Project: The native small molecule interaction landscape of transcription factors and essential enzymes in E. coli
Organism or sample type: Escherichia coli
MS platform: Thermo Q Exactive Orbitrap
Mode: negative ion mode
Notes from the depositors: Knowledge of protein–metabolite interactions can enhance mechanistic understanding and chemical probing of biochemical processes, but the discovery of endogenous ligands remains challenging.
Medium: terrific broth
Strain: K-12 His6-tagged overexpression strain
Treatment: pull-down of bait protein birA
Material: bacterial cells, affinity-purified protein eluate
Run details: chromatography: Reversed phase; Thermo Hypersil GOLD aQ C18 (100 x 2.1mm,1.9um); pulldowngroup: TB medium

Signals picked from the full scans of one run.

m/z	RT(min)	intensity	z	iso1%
192.910	0.40	2.7e5	-	-
165.076	0.89	2.6e5	-	-
239.113	0.89	2.2e5	-	-
142.050	0.91	7.1e6	1	6
194.946	0.91	2.9e6	-	-
176.935	0.91	2.0e6	-	-
115.002	0.91	2.0e6	-	-
346.055	0.91	1.8e6	1	11
133.013	0.91	1.7e6	-	-
149.044	0.91	1.5e6	1	5
152.985	0.91	1.1e6	-	-
197.012	0.91	9.3e5	-	-
186.076	0.91	9.0e5	-	-
179.055	0.91	8.0e5	-	-
163.060	0.91	7.3e5	-	-
147.029	0.91	7.3e5	-	-
196.894	0.91	7.2e5	-	-
177.022	0.91	7.0e5	-	-
132.945	0.91	6.4e5	-	-
223.082	0.91	6.2e5	1	10
163.024	0.91	6.0e5	-	-
444.032	0.91	5.9e5	-	-
292.923	0.91	5.9e5	-	-
159.029	0.91	5.7e5	-	-
119.034	0.91	5.5e5	-	-
193.071	0.91	4.4e5	-	-
174.946	0.91	4.3e5	-	-
189.039	0.91	3.8e5	-	-
177.039	0.91	3.7e5	-	-
193.017	0.91	3.6e5	-	-
248.052	0.91	3.5e5	-	-
203.055	0.91	3.4e5	-	-
171.005	0.91	3.4e5	-	-
191.019	0.91	3.3e5	-	-
182.996	0.91	3.2e5	-	-
135.029	0.91	3.2e5	-	-
174.015	0.91	3.1e5	-	-
205.034	0.91	2.8e5	-	-
271.049	0.91	2.4e5	-	-
175.024	0.91	2.4e5	-	-
191.055	0.91	2.3e5	-	-
158.924	0.91	2.3e5	-	-
219.050	0.91	2.3e5	-	-
254.913	0.91	2.2e5	-	-
210.991	0.91	2.2e5	-	-
231.050	0.91	2.1e5	-	-
297.119	0.91	2.1e5	-	-
221.066	0.91	2.1e5	-	-
140.982	0.91	2.0e5	-	-
201.040	0.91	2.0e5	-	-
145.013	0.91	2.0e5	-	-
187.024	0.91	2.0e5	-	-
349.127	0.91	2.0e5	-	-
412.882	0.91	1.9e5	-	-
207.050	0.91	1.9e5	-	-
253.092	0.91	1.8e5	-	-
275.090	0.91	1.7e5	-	-
313.150	0.91	1.7e5	-	-
215.055	0.91	1.7e5	-	-
158.020	0.91	1.6e5	-	-
193.034	0.91	1.6e5	-	-
143.034	0.91	1.5e5	-	-
237.097	0.93	4.9e5	-	-
235.082	0.93	3.6e5	-	-
281.124	0.93	3.2e5	-	-
267.108	0.93	2.6e5	-	-
311.134	0.93	1.7e5	-	-
309.119	0.93	1.5e5	-	-
178.883	0.93	1.3e5	-	-
233.066	0.93	1.3e5	-	-
353.145	0.93	1.2e5	-	-
243.080	0.95	3.6e6	1	10
200.092	0.95	2.3e6	1	9
145.049	0.95	8.9e5	-	-
216.928	0.95	8.0e5	-	-
161.044	0.95	5.7e5	-	-
207.087	0.95	5.6e5	-	-
314.905	0.95	4.6e5	-	-
198.040	0.95	4.6e5	-	-
187.097	0.95	4.6e5	-	-
173.044	0.95	4.4e5	-	-
198.917	0.95	4.1e5	-	-
205.071	0.95	3.9e5	-	-
572.133	0.95	3.5e5	-	-
168.066	0.95	3.1e5	-	-
131.034	0.95	3.0e5	-	-
127.075	0.95	2.8e5	-	-
175.060	0.95	2.8e5	-	-
279.108	0.95	2.6e5	-	-
251.113	0.95	2.5e5	-	-
133.049	0.95	2.4e5	-	-
341.057	0.95	2.2e5	-	-
187.060	0.95	2.1e5	-	-
249.098	0.95	2.1e5	-	-
369.176	0.95	1.9e5	-	-
295.139	0.95	1.9e5	-	-
156.102	0.95	1.7e5	-	-
293.124	0.95	1.7e5	-	-
124.075	0.95	1.6e5	-	-
171.029	0.95	1.6e5	-	-
185.045	0.95	1.6e5	-	-
259.082	0.95	1.6e5	-	-
217.071	0.95	1.6e5	-	-
216.087	0.95	1.6e5	-	-
198.076	0.95	1.5e5	-	-
245.066	0.95	1.4e5	-	-
105.000	0.95	1.4e5	-	-
142.086	0.95	1.2e5	-	-
134.893	0.97	2.0e7	-	-
148.951	0.97	1.6e7	1	1
136.890	0.97	6.7e6	-	-
144.964	0.97	5.6e6	-	-
233.103	0.97	2.4e6	1	11
135.893	0.97	2.2e6	1	6
214.108	0.97	1.7e6	1	12
132.867	0.97	1.2e6	-	-
156.029	0.97	1.1e6	-	-
132.899	0.97	1.0e6	-	-
126.904	0.97	8.8e5	-	-
118.950	0.97	8.5e5	-	-
277.129	0.97	6.8e5	-	-
265.063	0.97	6.8e5	-	-
171.065	0.97	6.7e5	-	-
154.927	0.97	6.1e5	-	-
152.034	0.97	6.0e5	-	-
253.071	0.97	6.0e5	-	-
129.018	0.97	4.5e5	-	-
231.087	0.97	4.3e5	-	-
168.029	0.97	3.9e5	-	-
134.046	0.97	3.8e5	-	-
259.118	0.97	3.0e5	-	-
159.065	0.97	2.8e5	-	-
185.081	0.97	2.7e5	-	-
151.039	0.97	2.5e5	-	-
381.119	0.97	2.5e5	-	-
227.092	0.97	2.4e5	-	-
173.081	0.97	2.3e5	-	-
177.076	0.97	2.3e5	-	-
126.018	0.97	2.2e5	-	-
110.035	0.97	2.2e5	-	-
201.076	0.97	2.1e5	-	-
224.803	0.97	2.0e5	-	-
165.018	0.97	2.0e5	-	-
289.129	0.97	2.0e5	-	-
189.076	0.97	1.9e5	-	-
138.889	0.97	1.9e5	-	-
230.103	0.97	1.9e5	-	-
203.092	0.97	1.9e5	-	-
239.032	0.97	1.8e5	-	-
131.070	0.97	1.8e5	-	-
219.087	0.97	1.8e5	-	-
330.061	0.97	1.8e5	-	-
245.103	0.97	1.8e5	-	-
115.919	0.97	1.6e5	-	-
226.801	0.97	1.5e5	-	-
273.098	0.97	1.5e5	-	-
117.054	0.97	1.4e5	-	-
204.062	0.97	1.4e5	-	-
138.018	0.97	1.4e5	-	-
149.951	0.97	1.4e5	-	-
275.113	0.97	1.4e5	-	-
154.086	0.97	1.3e5	-	-
229.071	0.97	1.3e5	-	-
213.076	0.97	1.3e5	-	-
111.007	0.97	1.3e5	-	-
160.060	0.97	1.3e5	-	-
199.060	0.97	1.3e5	-	-
257.103	0.97	1.3e5	-	-
291.145	0.97	1.3e5	-	-
217.107	0.97	1.3e5	-	-
333.155	0.97	1.2e5	-	-
170.081	0.99	1.7e6	1	9
123.901	0.99	1.3e6	-	-
183.950	0.99	9.5e5	-	-
121.028	0.99	8.4e5	-	-
126.091	0.99	6.8e5	-	-
125.898	0.99	4.7e5	-	-
228.124	0.99	4.3e5	-	-
186.938	0.99	4.1e5	-	-
215.092	0.99	3.5e5	-	-
180.925	0.99	3.3e5	-	-
205.932	0.99	3.0e5	-	-
118.903	0.99	3.0e5	-	-
112.984	0.99	3.0e5	-	-
220.918	0.99	3.0e5	-	-
248.949	0.99	2.9e5	-	-
164.956	0.99	2.7e5	-	-
116.906	0.99	2.6e5	-	-
226.931	0.99	2.5e5	-	-
127.896	0.99	2.2e5	-	-
251.938	0.99	2.1e5	-	-
273.920	0.99	2.1e5	-	-
335.171	0.99	1.9e5	-	-
317.160	0.99	1.6e5	-	-
162.893	0.99	1.5e5	-	-
243.160	0.99	1.5e5	-	-
273.134	0.99	1.5e5	-	-
248.973	0.99	1.4e5	-	-
261.134	0.99	1.3e5	-	-
223.942	1.01	6.0e5	-	-
245.925	1.01	5.9e5	-	-
270.931	1.01	4.5e5	-	-
224.915	1.01	4.5e5	-	-
310.924	1.01	4.1e5	-	-
311.897	1.01	4.0e5	-	-
182.988	1.01	3.9e5	-	-
264.908	1.01	3.9e5	-	-
376.895	1.01	3.8e5	-	-
125.899	1.01	3.3e5	-	-
286.890	1.01	2.9e5	-	-
458.826	1.01	2.9e5	-	-
352.862	1.01	2.4e5	-	-
329.907	1.01	2.4e5	-	-
212.000	1.01	2.3e5	-	-
351.889	1.01	2.2e5	-	-
198.936	1.01	2.1e5	-	-
289.915	1.01	2.0e5	-	-
246.898	1.01	1.5e5	-	-
498.818	1.01	1.4e5	-	-
330.880	1.01	1.4e5	-	-
212.972	1.03	2.5e6	-	-
277.972	1.03	1.1e6	-	-
107.007	1.03	9.8e5	-	-
147.973	1.03	5.9e5	-	-
280.960	1.03	5.8e5	-	-
564.790	1.03	3.5e5	-	-
395.879	1.03	2.7e5	-	-
140.107	1.03	2.6e5	-	-
242.176	1.03	2.5e5	-	-
417.861	1.03	2.5e5	-	-
523.825	1.03	2.2e5	-	-
501.843	1.03	2.2e5	-	-
448.935	1.03	1.9e5	-	-
382.963	1.03	1.8e5	-	-
776.717	1.03	1.7e5	-	-
165.983	1.03	1.7e5	-	-
342.971	1.03	1.7e5	-	-
629.790	1.03	1.6e5	-	-
604.782	1.03	1.5e5	-	-
221.102	1.03	1.5e5	-	-
294.976	1.03	1.5e5	-	-
392.854	1.03	1.4e5	-	-
542.807	1.03	1.3e5	-	-
135.044	1.05	8.7e6	1	8
252.965	1.05	3.5e6	-	-
143.106	1.05	1.4e6	1	10
215.961	1.05	1.2e6	-	-
423.928	1.05	1.0e6	-	-
317.964	1.05	9.1e5	-	-
184.097	1.05	8.4e5	-	-
383.936	1.05	8.1e5	-	-
489.900	1.05	5.4e5	-	-
269.969	1.05	5.0e5	-	-
469.171	1.05	4.4e5	-	-
529.893	1.05	4.0e5	-	-
320.953	1.05	3.5e5	-	-
595.865	1.05	3.1e5	-	-
988.645	1.05	2.9e5	-	-
250.108	1.05	2.4e5	-	-
488.928	1.05	2.4e5	-	-
489.140	1.05	2.0e5	-	-
225.007	1.05	1.8e5	-	-
435.871	1.05	1.5e5	-	-
449.202	1.05	1.4e5	-	-
400.940	1.05	1.4e5	-	-
710.746	1.05	1.2e5	-	-
318.937	1.07	3.1e6	-	-
255.953	1.07	1.7e6	-	-
157.122	1.07	1.0e6	-	-
121.031	1.07	8.9e5	-	-
171.138	1.07	8.8e5	-	-
398.922	1.07	5.7e5	-	-
426.917	1.07	5.3e5	-	-
292.958	1.07	4.5e5	-	-
167.019	1.07	4.0e5	-	-
229.976	1.07	3.9e5	-	-
747.739	1.07	3.3e5	-	-
169.031	1.07	3.0e5	-	-
714.753	1.07	2.8e5	-	-
820.716	1.07	2.2e5	-	-
154.993	1.07	2.0e5	-	-
635.857	1.07	1.6e5	-	-
108.995	1.07	1.6e5	-	-
109.996	1.07	1.6e5	-	-
293.931	1.09	8.1e6	1	2
359.902	1.09	8.1e6	1	3
399.895	1.09	5.6e6	-	-
227.958	1.09	5.5e6	-	-
187.966	1.09	4.9e6	-	-
465.866	1.09	4.3e6	1	5
505.859	1.09	3.2e6	1	6
358.929	1.09	3.1e6	-	-
253.938	1.09	3.0e6	-	-
424.901	1.09	2.4e6	-	-
571.831	1.09	2.2e6	1	5
464.893	1.09	1.7e6	-	-
611.823	1.09	1.6e6	-	-
908.705	1.09	1.4e6	1	17
321.925	1.09	1.4e6	-	-
361.918	1.09	1.3e6	-	-
823.752	1.09	1.3e6	-	-
530.865	1.09	1.3e6	-	-
677.795	1.09	1.1e6	-	-
783.759	1.09	1.1e6	1	13
427.889	1.09	1.1e6	-	-
717.788	1.09	1.1e6	-	-
570.858	1.09	1.0e6	-	-
176.975	1.09	9.4e5	-	-
1003.667	1.09	8.4e5	-	-
1116.637	1.09	8.2e5	-	-
751.259	1.09	7.4e5	-	-
646.789	1.09	7.0e5	-	-
970.679	1.09	7.0e5	1	28
636.830	1.09	6.9e5	-	-
533.854	1.09	6.8e5	-	-
718.274	1.09	6.6e5	-	-
771.256	1.09	6.3e5	-	-
699.772	1.09	6.0e5	-	-
1056.648	1.09	5.8e5	-	-
333.923	1.09	5.4e5	-	-
676.822	1.09	5.3e5	-	-
889.723	1.09	5.0e5	-	-
804.242	1.09	5.0e5	1	37
824.238	1.09	5.0e5	-	-
573.847	1.09	4.7e5	-	-
848.759	1.09	4.6e5	-	-
742.794	1.09	4.6e5	-	-
995.687	1.09	4.4e5	-	-
698.277	1.09	4.3e5	-	-
998.675	1.09	4.3e5	-	-
1248.580	1.09	4.3e5	-	-
786.748	1.09	4.2e5	-	-
386.924	1.09	4.2e5	-	-
639.819	1.09	4.2e5	-	-
1089.634	1.09	4.0e5	1	31
441.905	1.09	4.0e5	-	-
1076.641	1.09	3.7e5	-	-
335.941	1.09	3.6e5	-	-
944.019	1.09	3.6e5	-	-
492.889	1.09	3.5e5	-	-
375.933	1.09	3.4e5	-	-
930.201	1.09	3.2e5	-	-
805.735	1.09	3.2e5	-	-
438.914	1.09	3.2e5	-	-
745.783	1.09	3.2e5	-	-
1035.679	1.09	3.0e5	-	-
851.746	1.09	2.9e5	-	-
679.812	1.09	2.9e5	-	-
1144.630	1.09	2.9e5	-	-
792.238	1.09	2.9e5	2	87
216.968	1.09	2.9e5	-	-
463.921	1.09	2.8e5	-	-
242.947	1.09	2.8e5	-	-
115.075	1.09	2.7e5	-	-
983.183	1.09	2.7e5	-	-
532.882	1.09	2.7e5	-	-
1141.644	1.09	2.6e5	-	-
1017.664	1.09	2.6e5	-	-
730.776	1.09	2.5e5	-	-
645.295	1.09	2.5e5	-	-
963.187	1.09	2.5e5	-	-
1288.572	1.09	2.5e5	-	-
598.853	1.09	2.5e5	-	-
929.715	1.09	2.4e5	-	-
129.091	1.09	2.4e5	-	-
800.721	1.09	2.4e5	-	-
282.940	1.09	2.3e5	-	-
873.706	1.09	2.3e5	-	-
789.737	1.09	2.3e5	3	72
1162.612	1.09	2.3e5	-	-
957.710	1.09	2.2e5	-	-
481.899	1.09	2.2e5	-	-
1195.598	1.09	2.2e5	-	-
782.788	1.09	2.1e5	-	-
911.700	1.09	2.1e5	-	-
1085.304	1.09	2.1e5	-	-
979.669	1.09	1.9e5	-	-
241.974	1.09	1.8e5	-	-
293.176	1.09	1.8e5	-	-
232.965	1.09	1.8e5	-	-
877.220	1.09	1.7e5	-	-
302.931	1.09	1.7e5	-	-
673.794	1.09	1.6e5	-	-
785.776	1.09	1.6e5	-	-
283.949	1.09	1.6e5	-	-
836.741	1.09	1.6e5	-	-
1085.630	1.09	1.6e5	-	-
732.271	1.09	1.5e5	-	-
785.252	1.09	1.5e5	-	-
701.829	1.09	1.4e5	-	-
931.359	1.09	1.4e5	-	-
337.920	1.09	1.3e5	-	-
1160.627	1.09	1.3e5	-	-
1070.646	1.09	1.2e5	-	-
545.851	1.09	1.2e5	-	-
824.724	1.11	5.9e6	1	15
718.760	1.11	5.1e6	1	19
930.688	1.11	4.3e6	1	15
190.954	1.11	3.1e6	-	-
665.778	1.11	2.8e6	1	27
